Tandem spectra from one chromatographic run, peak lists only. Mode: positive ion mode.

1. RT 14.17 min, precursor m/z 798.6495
strong (>30%): 787.6674 798.6577 798.6498 787.6754 787.6396 787.6555 787.6476 787.6873
medium (5-30%): 788.6868

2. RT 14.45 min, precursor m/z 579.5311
strong (>30%): 579.5375 579.5239 301.1424 301.1326 301.1375 301.1522

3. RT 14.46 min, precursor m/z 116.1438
strong (>30%): 116.1427
medium (5-30%): 74.0994
weak (<5%): 72.0822

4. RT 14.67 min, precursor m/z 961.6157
strong (>30%): 961.7393 961.7131 961.7218 961.6868 961.7525 961.6517 961.6736 961.6999 961.7831 961.6210 961.7612 961.5816 961.8094 961.8270

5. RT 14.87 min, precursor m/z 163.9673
strong (>30%): 163.9683
medium (5-30%): 119.9789 122.9389 63.9353 119.9758 150.9489
weak (<5%): 59.9405 63.9307

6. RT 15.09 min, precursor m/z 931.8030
strong (>30%): 931.7484 931.7872 931.7958 931.7700 931.7614 931.8044 931.7311 931.8174 931.7182
medium (5-30%): 931.8347 931.8433 931.7096 931.6621 931.6362

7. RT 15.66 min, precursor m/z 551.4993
strong (>30%): 551.4937 551.5036
weak (<5%): 59.0709

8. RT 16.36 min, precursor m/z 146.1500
strong (>30%): 146.1499
medium (5-30%): 86.0934 100.1118 86.1000 58.0643 61.0406 62.0693 87.0412 88.1136 90.0927 100.1089 102.0950 104.0717 104.1078

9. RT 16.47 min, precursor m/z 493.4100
strong (>30%): 435.2628 435.2687 435.2510 435.2805
medium (5-30%): 493.4129 102.1252

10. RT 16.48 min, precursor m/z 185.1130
strong (>30%): 185.1148 185.1110
medium (5-30%): 84.0861 142.9695 142.9374 142.9628

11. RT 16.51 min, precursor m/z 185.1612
strong (>30%): 185.1651 185.1593 84.0864 84.0812 142.9716

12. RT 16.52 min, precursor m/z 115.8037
strong (>30%): 74.0981
weak (<5%): 72.0834

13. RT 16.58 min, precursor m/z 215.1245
strong (>30%): 215.1266 59.0632 59.0675 156.9457 173.1278
medium (5-30%): 127.0871 157.0236 197.1120

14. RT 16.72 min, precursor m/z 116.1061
strong (>30%): 74.0992
weak (<5%): 72.0832

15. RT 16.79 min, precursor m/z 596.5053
strong (>30%): 596.5106 596.5037
medium (5-30%): 579.4869 318.1242 411.2749 538.4008

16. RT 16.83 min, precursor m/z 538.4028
strong (>30%): 538.4001 538.4099
medium (5-30%): 521.1390 281.0458 505.1082 521.3616 282.0391

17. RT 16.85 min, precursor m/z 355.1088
strong (>30%): 355.1117
medium (5-30%): 338.3488

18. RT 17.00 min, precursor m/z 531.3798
strong (>30%): 531.3807
medium (5-30%): 487.2698

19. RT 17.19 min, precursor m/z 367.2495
strong (>30%): 88.1133 88.1160 89.1188
medium (5-30%): 88.1199 89.1135

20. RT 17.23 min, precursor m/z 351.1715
strong (>30%): 351.1721 268.9918 269.0010
medium (5-30%): 179.0223

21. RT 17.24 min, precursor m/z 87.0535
strong (>30%): 87.0545
medium (5-30%): 59.0678 59.0482 59.0547
weak (<5%): 58.0600 59.0612 60.9888 69.0358 69.0687 69.0734 70.0314 70.0763

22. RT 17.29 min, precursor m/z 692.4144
strong (>30%): 692.4122 692.4197 414.2658 413.2599 414.2773 301.1401 414.2543 414.2715
medium (5-30%): 302.1511

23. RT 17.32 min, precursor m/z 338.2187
strong (>30%): 59.0610
medium (5-30%): 59.0740 60.0598 60.0653 60.0784 60.0839

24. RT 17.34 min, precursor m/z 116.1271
strong (>30%): 74.0983
medium (5-30%): 72.0811

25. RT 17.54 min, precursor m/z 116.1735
strong (>30%): 74.0979
weak (<5%): 72.0819

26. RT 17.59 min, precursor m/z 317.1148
strong (>30%): 317.1170 317.1120
medium (5-30%): 256.9656 300.2974

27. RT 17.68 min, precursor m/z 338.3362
strong (>30%): 59.0644 338.3312 59.0687 60.0709
medium (5-30%): 60.0643 60.0906 149.1319 60.0807

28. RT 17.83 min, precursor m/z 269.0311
strong (>30%): 186.9923 104.9949 104.9891
medium (5-30%): 187.0039 251.9802 186.9826 251.9601

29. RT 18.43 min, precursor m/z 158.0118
strong (>30%): 98.9757 158.0116 158.0081 98.9729 98.9799
medium (5-30%): 98.9588 54.9862 97.9900
weak (<5%): 99.0179 101.8654

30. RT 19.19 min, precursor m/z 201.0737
strong (>30%): 142.0337 98.9756 201.0755 142.0388 159.9658 141.0051
medium (5-30%): 124.0224 142.0287

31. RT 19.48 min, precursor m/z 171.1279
strong (>30%): 89.0685 55.0607 59.0700 101.1110 103.0725 111.0384 112.0965

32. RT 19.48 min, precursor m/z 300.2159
strong (>30%): 283.1723 283.1771 283.1652 283.1866
medium (5-30%): 300.2116 133.0817 177.1106 214.9550 89.0578

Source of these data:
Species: Homo sapiens
Preparation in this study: Plasma lipid extraction; UPLC (ACQUITY H-Class) coupled to TripleTOF 5600 mass spectrometer.
Material: plasma
Clinical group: cervical intraepithelial neoplasia grade 1
Data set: Comparable plasma lipid changes in patients with high-grade cervical intraepithelial neoplasia and patients with cervical cancer
Accession: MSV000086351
